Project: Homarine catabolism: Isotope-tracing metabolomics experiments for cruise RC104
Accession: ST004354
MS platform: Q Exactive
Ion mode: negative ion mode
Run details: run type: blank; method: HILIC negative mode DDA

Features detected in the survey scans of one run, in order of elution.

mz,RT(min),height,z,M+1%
116.9273,11.67,2.7e4,-,-
173.0446,11.67,2.5e4,-,-
90.9322,11.67,2.3e4,-,-
116.0191,11.67,1.7e4,-,-
110.0428,11.67,1.5e4,-,-
116.0058,11.67,1.4e4,-,-
102.0183,11.67,1.2e4,-,-
71.0125,11.69,3.1e4,-,-
61.0364,11.69,1.7e4,-,-
241.9229,11.69,1.6e4,-,-
92.9661,11.69,1.3e4,-,-
158.9554,11.69,1.3e4,-,-
141.0003,11.72,6.4e4,-,-
102.9874,11.72,1.5e4,-,-
165.0772,11.74,1.6e4,-,-
127.0501,11.74,1.6e4,-,-
192.9756,11.74,1.3e4,-,-
150.9370,11.74,1.2e4,-,-
211.9118,11.77,3.0e4,-,-
174.9735,11.77,2.7e4,-,-
116.8977,11.77,1.2e4,-,-
131.0350,11.79,4.8e4,-,-
296.8974,11.79,1.5e4,2,60
166.0217,11.79,1.4e4,-,-
301.9244,11.79,1.4e4,-,-
145.0606,11.79,1.2e4,-,-
348.3816,11.79,1.1e4,-,-
61.0167,11.81,6.6e4,-,-
118.0035,11.81,1.4e4,-,-
165.0401,11.81,1.2e4,-,-
212.8741,11.83,5.9e4,-,-
211.2782,11.83,5.7e4,-,-
298.9032,11.83,1.4e4,-,-
185.0826,11.83,1.2e4,-,-
212.1172,11.83,1.1e4,-,-
150.9584,11.85,4.1e4,-,-
116.9583,11.85,2.1e4,-,-
157.9969,11.85,2.0e4,-,-
221.9432,11.85,1.6e4,-,-
121.0283,11.86,7.2e4,-,-
134.9863,11.86,2.1e4,-,-
302.9213,11.86,1.6e4,-,-
340.9162,11.86,1.6e4,-,-
212.0253,11.86,1.5e4,-,-
262.9118,11.86,1.4e4,-,-
157.0510,11.89,4.4e4,-,-
212.0165,11.89,3.8e4,-,-
264.4120,11.89,2.0e4,-,-
93.0164,11.89,2.0e4,-,-
256.9216,11.89,1.7e4,-,-
61.0045,11.89,1.6e4,-,-
166.0613,11.89,1.6e4,-,-
112.9980,11.89,1.5e4,-,-
75.0074,11.91,7.1e4,-,-
186.0777,11.91,3.5e4,-,-
80.0104,11.91,2.7e4,-,-
136.8620,11.91,2.2e4,-,-
94.0286,11.91,2.2e4,-,-
251.4224,11.91,1.8e4,-,-
228.0695,11.91,1.6e4,-,-
206.1623,11.91,1.5e4,-,-
61.0086,11.91,1.3e4,-,-
202.0727,11.91,1.3e4,-,-
312.3967,11.91,1.2e4,-,-
160.0506,11.93,2.1e4,-,-
230.9543,11.93,2.0e4,-,-
221.1540,11.93,1.3e4,-,-
212.1311,11.95,3.8e4,-,-
212.1233,11.95,1.5e4,-,-
96.9105,11.95,1.4e4,-,-
123.0188,11.95,1.3e4,-,-
76.9967,11.97,1.8e4,-,-
290.9222,11.97,1.3e4,-,-
341.1087,11.99,5.9e4,-,-
61.0183,11.99,3.7e4,-,-
248.9650,11.99,2.4e4,-,-
200.9531,11.99,1.6e4,-,-
103.9189,11.99,1.2e4,-,-
96.9761,12.02,6.9e4,-,-
208.9492,12.02,3.3e4,-,-
248.9729,12.02,1.2e4,-,-
145.0495,12.03,3.4e4,-,-
136.9783,12.03,2.6e4,-,-
157.0109,12.03,1.4e4,-,-
154.0864,12.03,1.3e4,-,-
147.0288,12.03,1.2e4,-,-
61.0361,12.05,4.9e4,-,-
61.0365,12.05,2.2e4,-,-
296.8974,12.05,1.9e4,-,-
211.7865,12.05,1.9e4,-,-
105.9882,12.05,1.6e4,-,-
199.1696,12.05,1.5e4,-,-
61.0204,12.05,1.3e4,-,-
212.3618,12.05,1.2e4,-,-
61.1149,12.07,8.1e4,-,-
211.2792,12.07,4.5e4,-,-
66.0085,12.07,3.8e4,-,-
134.0712,12.07,2.4e4,-,-
258.9439,12.07,2.2e4,-,-
253.9242,12.07,1.7e4,-,-
